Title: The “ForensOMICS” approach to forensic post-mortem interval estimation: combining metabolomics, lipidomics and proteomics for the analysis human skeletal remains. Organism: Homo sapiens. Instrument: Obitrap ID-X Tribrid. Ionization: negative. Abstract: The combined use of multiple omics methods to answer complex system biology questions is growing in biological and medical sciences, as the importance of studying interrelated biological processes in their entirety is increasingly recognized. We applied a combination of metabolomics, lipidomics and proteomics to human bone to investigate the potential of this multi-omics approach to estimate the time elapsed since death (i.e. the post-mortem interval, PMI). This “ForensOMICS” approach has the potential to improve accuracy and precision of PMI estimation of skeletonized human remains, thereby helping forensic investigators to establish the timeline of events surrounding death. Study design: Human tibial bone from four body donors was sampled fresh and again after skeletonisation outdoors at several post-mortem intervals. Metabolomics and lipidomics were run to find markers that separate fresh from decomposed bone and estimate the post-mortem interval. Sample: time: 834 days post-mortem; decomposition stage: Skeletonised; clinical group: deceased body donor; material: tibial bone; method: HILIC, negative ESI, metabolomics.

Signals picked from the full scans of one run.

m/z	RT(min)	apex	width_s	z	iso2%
644.573	9.81	4.0e4	3	-	-
924.671	9.82	8.0e4	5	1	-
390.872	9.82	2.9e4	28	-	-
608.319	9.82	2.9e4	20	-	-
599.326	9.82	2.9e4	9	-	-
688.599	9.83	1.3e5	5	1	70
751.499	9.83	3.0e4	32	-	-
705.595	9.84	7.7e4	3	1	-
676.622	9.84	7.5e4	5	1	-
766.614	9.84	3.6e4	2	1	-
1103.875	9.84	3.4e4	4	-	-
724.869	9.84	3.0e4	12	-	-
726.538	9.85	1.3e5	5	1	95
758.594	9.85	1.2e5	5	1	-
786.626	9.85	1.2e5	5	1	-
828.590	9.85	1.2e5	5	1	-
750.575	9.85	1.1e5	5	1	31
861.702	9.85	9.4e4	5	1	-
736.643	9.85	4.6e4	4	-	-
800.642	9.85	4.1e4	4	-	-
744.583	9.85	3.8e4	5	1	-
715.618	9.85	3.7e4	6	-	-
498.914	9.85	3.5e4	64	-	-
674.583	9.85	3.3e4	7	-	-
822.574	9.86	1.1e5	4	1	-
646.610	9.86	1.1e5	4	1	-
693.544	9.86	8.6e4	3	-	-
804.599	9.86	5.5e4	4	-	-
687.491	9.86	4.8e4	3	-	-
818.562	9.86	4.6e4	4	-	-
688.480	9.86	3.4e4	5	-	-
998.686	9.86	3.4e4	22	-	-
696.858	9.86	3.3e4	8	-	-
692.851	9.86	3.2e4	3	-	-
930.612	9.87	4.7e4	65	-	-
697.800	9.87	4.6e4	3	-	-
640.580	9.87	3.9e4	5	-	-
664.587	9.88	5.0e4	6	-	-
650.607	9.89	1.3e5	6	1	-
858.594	9.89	6.8e4	4	1	-
671.493	9.89	3.9e4	4	-	-
932.606	9.89	3.9e4	6	-	-
794.614	9.89	3.5e4	5	-	-
763.612	9.89	2.9e4	11	-	-
842.615	9.90	1.5e5	5	1	-
864.612	9.90	1.4e5	5	1	-
696.612	9.90	1.0e5	4	-	-
733.581	9.90	9.6e4	8	-	-
802.579	9.90	9.6e4	6	-	-
706.615	9.90	7.7e4	4	-	-
620.594	9.90	7.5e4	5	-	-
786.595	9.90	6.3e4	4	-	-
1089.759	9.90	4.9e4	4	1	-
679.579	9.90	4.9e4	5	1	-
883.598	9.90	3.8e4	68	-	-
1086.745	9.90	3.4e4	6	-	-
762.559	9.90	2.9e4	6	-	-
700.522	9.91	9.0e4	6	1	97
767.647	9.91	7.8e4	9	1	-
708.606	9.91	6.4e4	6	-	-
832.666	9.91	6.3e4	5	-	-
724.559	9.91	5.5e4	5	1	-
778.586	9.91	4.6e4	7	-	-
576.512	9.91	4.0e4	7	-	-
895.578	9.91	3.9e4	15	-	-
740.638	9.91	3.6e4	7	-	-
532.864	9.91	2.8e4	25	-	-
732.579	9.92	7.6e4	6	-	-
914.780	9.92	2.7e4	3	-	-
713.413	9.92	6.0e4	14	1	-
621.594	9.92	5.2e4	4	-	-
560.884	9.92	4.6e4	53	-	-
1011.746	9.92	3.2e4	4	-	-
444.889	9.92	3.2e4	4	-	-
756.462	9.93	9.2e4	51	1	28
747.635	9.93	3.8e4	5	-	-
873.702	9.94	8.5e4	11	-	-
643.549	9.95	7.9e4	5	1	-
898.609	9.96	6.4e4	5	-	-
888.645	9.96	5.5e4	5	-	-
866.672	9.96	4.2e4	5	-	-
812.678	9.97	8.3e4	5	1	-
1038.596	9.97	5.6e4	5	1	-
902.621	9.98	1.4e5	5	1	-
976.625	9.98	9.4e4	5	1	-
970.608	9.98	7.8e4	5	-	-
830.622	9.99	1.5e5	5	1	41
769.653	9.99	9.4e4	4	1	25
759.623	9.99	4.8e4	4	-	-
809.587	9.99	3.8e4	4	-	-
857.638	9.99	2.8e4	5	-	-
811.675	10.00	1.6e5	5	-	-
921.596	10.00	4.8e4	61	-	-
1044.611	10.00	4.6e4	5	-	-
899.616	10.00	4.2e4	6	1	-
966.594	10.00	3.2e4	4	-	-
1089.792	10.00	3.0e4	4	1	-
719.638	10.00	2.9e4	3	-	-
971.612	10.01	4.2e4	4	-	-
720.569	10.02	3.6e4	24	-	-
723.623	10.03	8.3e4	6	1	-
848.809	10.03	3.6e4	30	-	-
356.922	10.03	3.5e4	73	-	-
694.538	10.03	3.0e4	25	-	-
1103.875	10.03	3.0e4	8	-	-
430.926	10.03	4.4e4	60	-	-
820.608	10.03	4.0e4	5	-	-
993.794	10.04	3.2e4	8	-	-
768.669	10.05	8.6e4	5	-	-
747.644	10.05	3.3e4	8	-	-
748.639	10.05	2.8e4	7	-	-
923.709	10.05	2.7e4	30	-	-
809.619	10.06	5.2e4	6	-	-
492.896	10.06	4.9e4	110	-	-
757.675	10.06	4.8e4	12	-	-
1019.809	10.06	3.3e4	15	-	-
446.261	10.06	2.8e4	10	-	-
758.641	10.07	7.1e4	4	-	-
444.889	10.07	2.8e4	12	-	-
738.659	10.08	1.5e5	5	1	18
728.631	10.08	1.0e5	5	-	-
746.641	10.08	7.6e4	6	-	-
719.566	10.08	6.0e4	29	-	-
721.409	10.08	2.8e4	9	-	-
722.405	10.08	2.8e4	32	-	-
782.594	10.09	4.5e4	4	1	-
763.608	10.09	3.7e4	2	-	-
377.243	10.09	2.9e4	19	-	-
727.387	10.09	2.9e4	8	-	-
755.651	10.09	2.8e4	7	-	-
555.476	10.10	4.8e4	5	1	-
666.636	10.12	4.8e4	5	1	-
736.604	10.12	4.4e4	4	1	-
842.601	10.12	4.3e4	6	1	-
746.563	10.12	4.0e4	5	1	93
751.654	10.13	9.2e4	5	1	-
866.653	10.13	9.1e4	6	-	-
770.601	10.13	4.2e4	5	1	-
848.617	10.14	6.0e4	5	1	-
772.716	10.14	2.9e4	5	-	-
856.627	10.16	4.3e4	5	-	-
830.610	10.16	3.5e4	5	-	-
759.644	10.17	5.6e4	5	1	-
778.617	10.17	5.1e4	6	1	-
857.630	10.17	4.0e4	5	1	-
631.612	10.17	4.0e4	3	-	-
824.617	10.17	3.8e4	29	1	-
754.653	10.17	3.1e4	9	-	-
810.640	10.18	7.2e4	5	1	-
727.619	10.18	6.6e4	5	-	-
774.624	10.18	4.5e4	6	1	-
664.622	10.18	4.1e4	5	-	-
860.695	10.19	7.2e4	5	1	-
716.537	10.19	6.9e4	4	1	-
810.574	10.19	3.4e4	3	-	-
887.718	10.20	5.9e4	6	1	-
714.538	10.20	5.6e4	4	1	-
850.667	10.20	3.8e4	5	1	-
634.610	10.20	3.8e4	4	-	-
746.595	10.20	3.2e4	6	-	-
747.597	10.20	3.1e4	14	-	-
633.342	10.20	2.8e4	26	-	-
719.628	10.21	1.0e5	5	1	-
882.756	10.23	7.1e4	8	1	28
824.541	10.24	4.8e4	11	-	-
922.653	10.24	4.2e4	4	-	-
900.656	10.24	3.9e4	3	-	-
770.685	10.24	3.1e4	4	1	-
803.670	10.25	8.9e4	6	1	-
854.666	10.26	1.5e5	5	1	19
825.691	10.26	3.0e4	4	-	-
683.635	10.27	1.1e5	5	1	-
879.552	10.27	4.1e4	48	-	-
936.696	10.27	2.9e4	11	1	-
923.657	10.27	2.9e4	4	-	-
632.806	10.27	2.8e4	6	-	-
747.428	10.27	2.8e4	13	-	-
672.604	10.28	1.4e5	3	1	-
782.685	10.29	1.2e5	6	1	-
858.628	10.29	3.1e4	2	-	-
1034.677	10.29	2.9e4	10	-	-
675.604	10.29	2.9e4	2	-	-
382.309	10.29	2.8e4	3	-	-
735.543	10.29	2.8e4	47	-	-
840.638	10.30	1.3e5	5	1	20
772.657	10.30	8.6e4	6	-	-
857.629	10.30	3.4e4	6	-	-
767.607	10.31	5.7e4	5	1	-
979.758	10.31	3.4e4	13	-	-
604.544	10.31	2.8e4	4	-	-
789.606	10.32	4.1e4	11	-	-
633.617	10.32	3.8e4	8	1	-
830.610	10.33	4.1e4	6	-	-
723.552	10.33	3.4e4	10	-	-
790.610	10.33	3.4e4	4	-	-
444.890	10.33	2.8e4	11	3	-
878.553	10.35	7.8e4	37	-	-
791.710	10.35	6.2e4	7	1	-
827.583	10.35	5.5e4	26	-	-
742.647	10.35	3.8e4	6	-	-
751.407	10.35	3.5e4	45	-	-
992.637	10.35	3.3e4	26	1	-
903.599	10.35	3.2e4	13	1	-
607.324	10.35	3.2e4	34	-	-
922.595	10.35	2.8e4	7	-	-
432.863	10.35	2.7e4	12	-	-
817.726	10.36	4.1e4	8	1	-
752.675	10.36	4.0e4	6	1	-
659.632	10.36	3.8e4	11	-	-
863.731	10.36	2.8e4	5	-	-
837.715	10.37	3.6e4	5	1	-
852.603	10.37	2.8e4	15	-	-
737.639	10.38	6.9e4	5	1	-
755.460	10.39	1.2e5	72	-	-
743.650	10.39	6.5e4	5	1	-
794.646	10.39	4.2e4	5	-	-
744.624	10.39	2.9e4	3	-	-
702.614	10.40	8.9e4	4	1	29
710.662	10.41	1.4e5	5	1	-
731.596	10.41	7.9e4	4	1	-
814.628	10.41	4.4e4	5	-	-
886.625	10.41	3.7e4	3	-	-
714.617	10.41	3.2e4	5	-	-
754.653	10.41	3.1e4	5	-	-
892.643	10.42	7.1e4	5	1	-
692.617	10.43	6.9e4	5	1	-
668.610	10.44	3.9e4	5	-	-
739.663	10.44	2.9e4	3	-	-
728.553	10.45	1.5e5	6	1	93
678.638	10.45	1.5e5	6	1	18
760.611	10.45	1.5e5	6	1	-
648.626	10.45	1.3e5	6	1	-
752.591	10.45	1.2e5	6	1	40
707.610	10.45	9.0e4	4	1	-
860.698	10.45	6.8e4	5	1	-
1192.841	10.45	4.3e4	5	1	-
689.486	10.45	3.6e4	4	-	-
896.653	10.45	2.8e4	15	-	-
824.590	10.45	1.3e5	5	-	-
724.643	10.45	7.7e4	6	1	-
820.579	10.45	6.4e4	4	1	-
802.657	10.45	4.6e4	6	1	-
777.589	10.45	4.4e4	30	1	-
699.835	10.45	3.6e4	6	-	-
604.544	10.45	3.6e4	5	-	-
942.809	10.45	3.2e4	3	1	-
830.607	10.46	1.1e5	5	1	-
738.658	10.46	3.7e4	4	-	-
859.721	10.48	9.7e4	5	1	-
868.683	10.50	1.3e5	5	1	-
754.690	10.50	1.3e5	5	1	-
817.685	10.50	4.4e4	5	1	-
868.590	10.53	3.0e4	51	-	-
796.701	10.56	3.0e4	7	-	-
799.501	10.56	2.9e4	38	-	-
896.771	10.57	6.1e4	9	1	-
726.384	10.58	5.4e4	17	-	-
963.633	10.58	3.4e4	16	-	-
786.673	10.58	2.9e4	4	-	-
920.598	10.59	8.9e4	76	-	-
747.597	10.59	2.9e4	50	-	-
877.551	10.60	1.0e5	88	-	-
972.659	10.60	8.6e4	69	-	-
1046.700	10.60	3.1e4	35	-	-
725.639	10.61	1.1e5	4	-	-
776.635	10.61	4.1e4	10	-	-
766.690	10.62	8.1e4	6	1	20
432.863	10.62	3.0e4	26	-	-
894.686	10.63	4.5e4	4	1	-
885.660	10.63	3.1e4	5	-	-
859.646	10.63	2.8e4	3	-	-
810.625	10.64	8.4e4	5	1	-
764.637	10.64	7.4e4	4	1	-
868.670	10.65	1.2e5	4	1	23
757.665	10.65	8.8e4	7	1	-
858.640	10.65	3.2e4	6	-	-
854.652	10.65	3.2e4	4	-	-
964.631	10.65	2.9e4	55	-	-
808.663	10.65	4.9e4	5	1	-
902.574	10.65	4.7e4	45	-	-
823.539	10.66	6.8e4	64	-	-
838.671	10.66	4.1e4	5	1	-
800.746	10.66	3.1e4	5	-	-
787.675	10.66	3.0e4	9	-	-
738.659	10.68	1.1e5	5	1	-
728.630	10.69	8.5e4	5	1	-
700.619	10.71	1.4e5	6	1	-
844.798	10.71	2.8e4	16	-	-
559.306	10.71	2.8e4	51	-	-
726.642	10.72	4.8e4	6	-	-
912.602	10.73	1.4e5	104	-	-
377.243	10.74	3.1e4	44	-	-
757.544	10.76	6.6e4	42	-	-
894.687	10.76	3.2e4	5	-	-
814.709	10.76	3.2e4	13	1	-
913.603	10.77	9.4e4	99	-	-
832.563	10.78	1.5e5	64	-	-
868.670	10.78	7.4e4	5	-	-
792.607	10.78	7.2e4	59	-	-
869.673	10.78	6.8e4	5	1	-
858.640	10.78	3.1e4	4	-	-
844.700	10.79	1.4e5	5	1	15
810.715	10.79	3.2e4	5	-	-
756.545	10.82	1.3e5	46	-	-
797.505	10.82	6.4e4	68	1	-
390.872	10.82	3.1e4	31	-	-
413.265	10.82	3.1e4	19	-	-
831.652	10.82	2.9e4	34	-	-
722.405	10.82	2.8e4	54	-	-
813.510	10.82	2.7e4	42	-	-
798.716	10.83	5.7e4	5	1	-
788.687	10.84	4.8e4	6	1	53
687.663	10.85	7.7e4	8	1	-
780.706	10.85	4.5e4	5	-	-
847.764	10.85	3.7e4	9	-	-
891.762	10.86	9.8e4	8	-	-
887.728	10.86	4.7e4	6	1	-
833.563	10.87	6.7e4	43	-	-
710.664	10.89	1.1e5	5	1	-
892.765	10.89	6.2e4	8	1	-
700.635	10.90	5.7e4	5	1	51
740.674	10.90	3.5e4	4	-	-
717.566	10.90	3.2e4	51	-	-
917.674	10.90	3.1e4	108	-	-
845.756	10.91	1.6e5	9	1	-
754.690	10.91	1.3e5	5	1	-
744.661	10.91	8.2e4	5	1	48
661.648	10.91	6.0e4	5	1	-
730.645	10.91	4.7e4	5	-	-
962.631	10.91	4.2e4	41	-	-
1035.676	10.91	3.4e4	10	-	-
713.679	10.91	3.3e4	6	-	-
741.677	10.91	2.9e4	4	-	-
766.576	10.92	1.2e5	86	-	-
852.686	10.92	4.2e4	4	1	-
782.571	10.92	4.0e4	29	-	-
783.573	10.92	3.2e4	20	-	-
834.563	10.92	3.0e4	10	-	-
680.653	10.92	2.8e4	4	-	-
801.658	10.92	1.2e5	7	1	20
752.674	10.92	5.1e4	5	-	-
992.636	10.92	4.2e4	84	-	-
742.646	10.92	4.1e4	5	1	-
1146.021	10.95	3.0e4	5	1	-
790.651	10.96	5.0e4	4	-	-
739.654	10.97	1.0e5	5	1	-
914.603	10.97	5.3e4	82	-	-
731.596	10.98	8.9e4	5	1	-
692.778	10.98	2.7e4	7	-	-
767.574	11.03	4.0e4	20	-	-
999.688	11.03	3.3e4	6	-	-
866.589	11.04	1.1e5	95	1	-
800.592	11.04	3.0e4	10	-	-
904.568	11.05	2.8e4	5	-	-
463.894	11.07	2.9e4	34	-	-
784.693	11.09	7.5e4	6	-	-
812.731	11.09	5.5e4	11	1	-
786.694	11.09	3.8e4	7	-	-
794.721	11.10	1.1e5	6	1	15
944.620	11.10	6.9e4	80	-	-
802.703	11.10	5.5e4	11	1	46
502.856	11.10	3.7e4	12	-	-
896.700	11.10	3.7e4	4	-	-
899.628	11.10	3.5e4	38	-	-
897.704	11.10	3.4e4	4	-	-
849.630	11.10	2.8e4	35	-	-
832.657	11.11	2.7e4	10	-	-
954.649	11.13	1.6e5	107	1	55
714.651	11.13	1.0e5	5	1	38
741.671	11.13	3.1e4	6	-	-
758.676	11.14	1.4e5	5	1	40
842.741	11.14	4.4e4	5	1	-
832.713	11.14	3.6e4	4	1	-
466.300	11.14	3.3e4	92	-	-
993.635	11.14	3.2e4	35	-	-
873.825	11.14	3.1e4	7	-	-
791.605	11.15	1.1e5	105	-	-
919.597	11.15	1.0e5	99	-	-
844.630	11.15	7.5e4	79	-	-
798.716	11.15	5.3e4	6	1	-
793.609	11.15	3.1e4	23	-	-
958.645	11.15	2.9e4	39	-	-
788.688	11.16	4.5e4	5	1	48
727.387	11.16	2.8e4	18	-	-
756.661	11.17	5.2e4	5	1	-
1033.683	11.17	2.8e4	30	-	-
766.690	11.18	6.5e4	5	1	-
759.613	11.18	5.7e4	22	-	-
424.909	11.18	4.8e4	99	-	-
865.586	11.19	1.3e5	99	-	-
875.610	11.19	9.2e4	45	-	-
726.651	11.20	3.3e4	5	-	-
736.680	11.21	4.8e4	6	-	-
727.655	11.21	2.9e4	5	-	-
896.697	11.24	4.4e4	4	1	-
441.279	11.25	4.6e4	35	-	-
831.652	11.25	3.8e4	19	-	-
845.695	11.25	3.6e4	7	-	-
818.677	11.26	1.4e5	5	1	41
783.638	11.26	2.8e4	4	-	-
